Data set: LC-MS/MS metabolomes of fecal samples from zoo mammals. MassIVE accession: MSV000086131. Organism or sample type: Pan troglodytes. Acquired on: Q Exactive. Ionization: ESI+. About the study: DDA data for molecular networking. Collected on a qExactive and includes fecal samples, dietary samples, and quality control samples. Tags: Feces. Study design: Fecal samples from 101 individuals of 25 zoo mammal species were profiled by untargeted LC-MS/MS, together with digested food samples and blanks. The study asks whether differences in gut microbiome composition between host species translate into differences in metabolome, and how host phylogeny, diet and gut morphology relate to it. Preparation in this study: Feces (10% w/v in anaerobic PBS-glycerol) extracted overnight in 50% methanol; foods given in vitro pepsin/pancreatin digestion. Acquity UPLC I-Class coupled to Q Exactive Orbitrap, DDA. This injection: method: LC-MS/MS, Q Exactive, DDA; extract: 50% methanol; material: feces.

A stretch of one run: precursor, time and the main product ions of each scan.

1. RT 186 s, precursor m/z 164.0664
MZ	relative abundance %
82.0137	21
100.0242	100
105.0334	10
115.0865	21
118.0348	31
121.9578	13
123.0399	9
123.9548	10
131.0014	4
132.0493	4
139.9819	3
141.0508	5
149.0120	12
164.0697	4

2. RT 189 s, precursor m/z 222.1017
MZ	relative abundance %
105.0335	12
133.0647	4
134.0600	17
139.9240	40
149.0123	4
153.0052	4
157.9344	19
176.0708	9
179.0702	5
180.0643	10
181.0762	10
199.0865	100
204.0655	5
222.1050	5

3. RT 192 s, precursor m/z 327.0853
MZ	relative abundance %
137.0229	2
145.0652	3
219.0808	6
227.0699	3
237.0904	5
253.0851	10
254.0805	9
263.0701	98
265.0856	14
279.0641	5
281.0804	100
291.0641	6
309.0756	25
327.0820	51

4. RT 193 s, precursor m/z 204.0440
MZ	relative abundance %
97.0076	3
121.9578	11
125.0023	3
133.0074	5
136.0618	22
139.9818	4
145.0075	32
148.0614	5
151.0181	10
162.0304	4
163.0178	100
181.0286	47
186.0334	3
204.0445	3

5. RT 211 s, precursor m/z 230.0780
MZ	relative abundance %
113.9638	3
115.0865	3
131.9737	2
135.0233	3
154.9820	5
155.0293	3
164.9845	20
165.9873	2
172.9926	1
188.0005	7
199.0075	7
209.0596	18
210.0633	4
230.0786	100

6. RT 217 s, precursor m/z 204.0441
MZ	relative abundance %
97.0075	2
121.9577	16
133.0076	6
139.9683	2
139.9819	6
145.0075	37
151.0180	9
162.0304	3
163.0179	100
181.0285	42
186.0343	3

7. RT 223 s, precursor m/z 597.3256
MZ	relative abundance %
166.0861	3
180.1011	3
345.1804	44
405.7683	2
442.2321	3
470.2633	43
472.2437	100
472.3106	4
597.3284	26

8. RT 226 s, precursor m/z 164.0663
MZ	relative abundance %
82.0137	19
100.0242	100
105.0334	8
115.0866	16
118.0348	30
121.9578	10
123.0402	12
123.9547	6
131.0015	3
132.0495	2
136.0758	4
141.0506	5
149.0120	9
164.0698	6

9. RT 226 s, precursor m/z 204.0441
MZ	relative abundance %
81.0004	2
97.0075	3
121.9578	17
125.0023	2
133.0079	5
139.9697	3
139.9819	6
145.0075	37
151.0180	9
162.0306	4
163.0179	100
181.0286	44
186.0341	3
204.0442	2

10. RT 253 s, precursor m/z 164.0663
MZ	relative abundance %
82.0137	20
100.0242	100
105.0334	7
115.0865	15
118.0348	34
121.9577	8
123.0401	12
123.9548	6
131.0015	3
132.0493	3
136.0757	4
141.0507	5
149.0120	8

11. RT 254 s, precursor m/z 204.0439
MZ	relative abundance %
97.0075	2
121.9578	25
125.0022	2
133.0076	4
139.9684	4
139.9818	4
145.0075	37
151.0181	11
162.0311	3
163.0178	100
181.0285	45
186.0342	3
192.1156	2
204.0443	3

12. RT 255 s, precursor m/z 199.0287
MZ	relative abundance %
74.0964	13
78.9971	3
97.0076	11
100.0758	4
106.9919	54
115.9641	13
125.0025	100
128.9505	5
130.0080	4
133.9748	5
146.9612	3
148.0184	8
158.0028	84
176.0132	32

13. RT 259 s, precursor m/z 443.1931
MZ	relative abundance %
241.0744	12
259.0851	100
277.0956	62
282.1013	8
300.1108	3
443.1942	10

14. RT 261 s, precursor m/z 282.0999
MZ	relative abundance %
81.0702	2
84.9598	19
112.8793	2
199.0387	30
199.1476	4
217.0290	4
217.0496	100
218.0530	13
235.0591	10
240.0648	11
241.0735	4
259.0857	12
264.1607	4
277.0964	6

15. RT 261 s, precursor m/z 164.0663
MZ	relative abundance %
82.0137	20
100.0243	100
105.0333	6
115.0866	20
118.0348	32
121.9578	7
123.0401	13
123.9545	4
131.0015	4
132.0492	3
141.0507	6
149.0121	9
164.0691	2

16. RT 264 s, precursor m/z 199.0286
MZ	relative abundance %
74.0964	11
97.0076	9
100.0756	3
106.9919	50
115.9641	14
125.0025	100
126.0916	4
128.9503	5
130.0079	6
133.9748	4
146.9608	4
148.0185	7
158.0029	80
176.0134	33

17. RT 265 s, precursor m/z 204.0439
MZ	relative abundance %
97.0074	2
121.9578	29
133.0076	5
139.9689	4
139.9814	4
145.0076	33
151.0182	8
162.0302	4
163.0179	100
181.0286	43
186.0337	3
192.1155	3
204.0442	2

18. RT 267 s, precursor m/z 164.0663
MZ	relative abundance %
82.0137	18
100.0242	100
105.0335	6
115.0865	20
118.0348	33
121.9577	8
123.0401	13
123.9548	6
131.0015	4
132.0492	3
141.0506	5
149.0121	9
164.0691	3

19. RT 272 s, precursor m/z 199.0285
MZ	relative abundance %
74.0964	12
97.0074	11
100.0756	4
106.9919	54
115.9641	17
125.0025	100
128.9505	6
130.0082	4
133.9748	3
146.9613	3
148.0181	6
158.0028	93
158.9610	3
176.0133	34

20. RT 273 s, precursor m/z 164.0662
MZ	relative abundance %
82.0137	17
100.0242	100
105.0335	6
115.0865	27
118.0348	38
121.9578	9
123.0401	14
123.9547	6
131.0014	5
132.0491	4
141.0509	7
149.0120	13
164.0690	2

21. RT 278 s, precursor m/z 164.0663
MZ	relative abundance %
82.0137	20
100.0242	100
105.0334	6
115.0865	19
118.0348	34
121.9577	7
123.0401	14
123.9546	5
131.0013	4
132.0493	2
141.0506	5
149.0120	8

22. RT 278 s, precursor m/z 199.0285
MZ	relative abundance %
74.0964	11
78.9969	3
97.0075	10
100.0756	4
106.9918	54
115.9641	18
125.0024	100
128.9508	5
130.0073	5
133.9753	4
148.0184	8
158.0028	85
158.1539	2
176.0133	29

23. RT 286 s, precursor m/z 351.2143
MZ	relative abundance %
95.0853	11
101.0596	17
107.0857	10
121.1011	11
133.1010	15
145.1008	9
147.1166	10
159.1168	10
173.1328	13
182.1178	9
269.1887	9
277.1797	17
287.2000	16
351.2136	100

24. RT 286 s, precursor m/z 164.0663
MZ	relative abundance %
82.0137	21
100.0242	100
105.0335	7
115.0865	19
118.0348	35
121.9579	7
123.0402	13
123.9547	5
131.0014	3
141.0507	5
149.0120	9

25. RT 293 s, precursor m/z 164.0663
MZ	relative abundance %
82.0137	20
100.0242	100
105.0335	6
115.0865	23
118.0348	31
121.9577	8
123.0401	13
123.9547	6
131.0015	4
132.0493	4
141.0506	6
149.0121	12

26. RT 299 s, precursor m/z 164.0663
MZ	relative abundance %
82.0137	19
100.0242	100
105.0334	6
115.0865	25
118.0348	38
121.9578	7
123.0402	14
123.9548	6
131.0015	4
132.0493	4
141.0508	6
149.0121	12

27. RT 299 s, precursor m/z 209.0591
MZ	relative abundance %
84.9596	100
102.9702	17
117.9597	5
123.0231	17
125.9536	6
125.9861	31
133.0075	7
135.0231	67
143.9967	33
153.0337	24
161.0388	9
173.0388	39
191.0490	8
209.0598	97

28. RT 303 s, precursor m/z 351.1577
MZ	relative abundance %
111.0417	2
245.1509	5
269.1054	20
287.1162	100
305.1269	98
310.1323	9
328.1426	5
333.2036	9

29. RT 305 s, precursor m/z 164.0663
MZ	relative abundance %
82.0137	17
100.0242	100
105.0335	7
115.0865	21
118.0348	36
121.9578	7
123.0401	14
123.9547	5
131.0013	4
132.0493	3
141.0508	6
149.0121	11

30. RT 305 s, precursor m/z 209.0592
MZ	relative abundance %
84.9597	100
102.9702	15
117.9594	5
123.0231	13
125.9537	5
125.9862	31
133.0076	5
135.0232	57
143.9967	28
153.0338	19
161.0391	7
173.0389	31
191.0492	7
209.0598	70

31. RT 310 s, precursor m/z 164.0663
MZ	relative abundance %
82.0137	20
100.0243	100
105.0335	7
115.0866	20
118.0349	32
121.9578	7
123.0403	16
123.9549	4
131.0016	4
132.0492	4
141.0509	5
149.0122	10

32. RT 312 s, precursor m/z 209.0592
MZ	relative abundance %
84.9597	100
102.9702	16
117.9595	5
123.0232	11
125.9537	6
125.9862	31
133.0076	4
135.0232	46
143.9967	29
153.0338	16
161.0387	6
173.0388	26
191.0495	5
209.0599	66

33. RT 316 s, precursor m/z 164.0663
MZ	relative abundance %
82.0137	20
100.0242	100
105.0334	6
115.0865	19
118.0348	32
121.9578	8
123.0401	16
123.9547	5
131.0013	4
132.0493	3
141.0508	6
149.0121	9

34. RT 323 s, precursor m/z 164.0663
MZ	relative abundance %
82.0137	18
100.0243	100
105.0334	6
107.0491	4
115.0866	16
118.0348	34
121.9577	6
123.0402	16
123.9550	4
131.0017	3
132.0495	2
135.0806	3
141.0508	6
149.0121	8

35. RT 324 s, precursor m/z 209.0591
MZ	relative abundance %
84.9597	100
102.9702	14
117.9596	5
123.0232	11
125.9538	4
125.9862	30
133.0076	4
135.0231	39
143.9967	26
153.0337	13
161.0386	5
173.0389	22
191.0491	5
209.0598	53

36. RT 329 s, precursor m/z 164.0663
MZ	relative abundance %
82.0137	20
100.0242	100
105.0334	6
115.0866	23
118.0348	32
121.9577	6
123.0402	15
123.9546	5
131.0014	5
132.0494	4
141.0507	6
149.0121	11

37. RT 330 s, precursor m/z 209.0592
MZ	relative abundance %
84.9596	100
102.9702	15
117.9594	6
123.0233	10
125.9538	4
125.9862	31
135.0231	30
143.9967	29
153.0337	10
161.0389	4
167.0122	3
173.0389	18
191.0488	3
209.0598	43

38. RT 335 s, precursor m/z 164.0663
MZ	relative abundance %
82.0137	17
100.0243	100
105.0334	6
115.0866	27
118.0348	36
121.9579	7
123.0402	14
123.9547	5
131.0015	4
132.0491	4
141.0508	8
149.0121	14

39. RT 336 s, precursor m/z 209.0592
MZ	relative abundance %
84.9597	100
102.9702	15
117.9595	7
120.9807	4
123.0234	7
125.9537	4
125.9862	31
135.0231	28
143.9967	29
153.0338	10
161.0386	4
167.0126	4
173.0388	16
209.0598	37

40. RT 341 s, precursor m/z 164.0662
MZ	relative abundance %
82.0137	20
100.0242	100
105.0335	5
115.0865	17
118.0348	32
121.9577	5
123.0402	14
123.9548	4
131.0015	3
132.0495	2
141.0508	6
149.0122	8

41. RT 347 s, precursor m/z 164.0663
MZ	relative abundance %
82.0137	21
100.0243	100
105.0335	6
115.0865	16
118.0349	33
121.9578	7
123.0402	17
123.9548	3
131.0015	3
132.0495	2
141.0508	6
149.0120	8

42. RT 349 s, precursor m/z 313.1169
MZ	relative abundance %
81.0699	3
84.9597	14
95.0856	2
121.1007	2
189.0546	2
199.0389	40
217.0496	100
235.0596	9
240.0638	13

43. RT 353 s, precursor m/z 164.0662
MZ	relative abundance %
82.0137	21
100.0242	100
105.0335	6
115.0866	15
118.0348	32
121.9577	6
123.0402	17
123.9547	3
131.0015	3
132.0491	2
141.0508	7
149.0120	7

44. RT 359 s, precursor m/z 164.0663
MZ	relative abundance %
82.0137	20
100.0242	100
105.0334	6
115.0866	15
118.0348	32
121.9578	6
123.0402	16
123.9550	3
131.0013	3
141.0506	6
149.0121	7

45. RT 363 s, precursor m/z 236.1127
MZ	relative abundance %
88.0214	11
109.9587	10
112.9910	26
116.0528	100
131.0015	52
148.0248	9
149.0120	37
153.9484	9
154.0177	8
166.0356	31
171.9590	9
172.0278	6
172.9775	7
236.1164	27

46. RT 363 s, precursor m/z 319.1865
MZ	relative abundance %
74.0601	3
97.0655	2
104.9126	2
121.8405	2
150.0504	2
203.1044	3
223.0676	5
252.8549	2
270.2793	10
313.9778	2
319.1874	100

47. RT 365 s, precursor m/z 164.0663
MZ	relative abundance %
82.0137	20
100.0242	100
105.0334	6
115.0866	14
118.0348	34
121.9577	4
123.0402	17
123.9548	4
131.0018	3
132.0492	2
141.0507	7
149.0121	8

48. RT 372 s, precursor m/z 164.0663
MZ	relative abundance %
82.0137	21
100.0243	100
105.0335	6
115.0866	15
118.0348	33
121.9578	6
123.0403	17
123.9548	4
131.0016	3
141.0506	6
149.0120	7

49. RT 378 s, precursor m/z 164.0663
MZ	relative abundance %
82.0137	19
100.0243	100
105.0334	6
115.0866	15
118.0348	31
121.9578	4
123.0402	16
123.9548	3
131.0016	3
141.0508	6
149.0121	7

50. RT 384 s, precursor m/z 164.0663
MZ	relative abundance %
82.0138	21
100.0243	100
105.0334	6
115.0866	16
118.0349	33
121.9578	5
123.0402	16
123.9551	3
131.0014	2
132.0493	3
141.0507	6
149.0121	8

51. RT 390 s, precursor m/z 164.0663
MZ	relative abundance %
82.0137	19
100.0243	100
105.0335	6
115.0866	24
118.0349	36
121.9579	4
123.0402	16
123.9546	3
131.0016	4
132.0493	3
141.0510	8
149.0121	12

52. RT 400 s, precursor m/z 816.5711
MZ	relative abundance %
155.0103	7
198.0534	2
252.2683	100
270.2788	56
350.2445	11
406.2712	31
424.2815	26

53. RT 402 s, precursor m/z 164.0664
MZ	relative abundance %
82.0138	20
100.0243	100
105.0334	6
115.0866	15
118.0349	36
121.9579	4
123.0402	17
123.9546	3
131.0016	3
141.0508	7
149.0121	7

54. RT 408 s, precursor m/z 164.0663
MZ	relative abundance %
82.0137	19
100.0242	100
105.0334	6
115.0865	13
118.0348	31
121.9579	3
123.0402	18
123.9546	2
131.0015	3
141.0508	5
149.0121	5

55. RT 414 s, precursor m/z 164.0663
MZ	relative abundance %
82.0137	19
100.0242	100
105.0334	7
115.0865	13
118.0348	33
121.9579	3
123.0401	16
131.0012	3
141.0506	6
149.0121	7

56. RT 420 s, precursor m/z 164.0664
MZ	relative abundance %
82.0138	20
100.0243	100
105.0334	6
115.0866	20
118.0348	34
121.9575	3
123.0402	16
131.0015	3
132.0492	3
141.0506	6
149.0120	9

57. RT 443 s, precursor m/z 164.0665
MZ	relative abundance %
82.0137	23
100.0243	100
105.0335	10
115.0866	12
118.0348	34
123.0402	19
131.0017	3
141.0507	8
149.0122	7

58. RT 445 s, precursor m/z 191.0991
MZ	relative abundance %
105.9629	100
107.0855	3
108.9042	5
110.0089	5
126.9719	4
128.0192	27
135.1169	6
140.9509	11
141.9601	4
146.0294	6
149.0235	14
149.9309	4
149.9525	31
167.9635	25

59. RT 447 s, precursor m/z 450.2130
MZ	relative abundance %
174.9897	33
179.1431	90
185.0106	34
189.0055	86
199.0262	51
203.0212	62
213.0416	100
214.0500	21
217.0369	23
225.0422	18
239.0585	24
241.0728	49
242.0819	28
409.1881	59

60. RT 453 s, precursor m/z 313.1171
MZ	relative abundance %
57.0703	3
60.0448	4
62.0605	3
71.0857	3
72.0445	2
84.9597	13
90.0549	4
109.1013	3
199.0388	40
217.0495	100
235.0597	10
240.0652	17
244.2641	8
272.2581	35
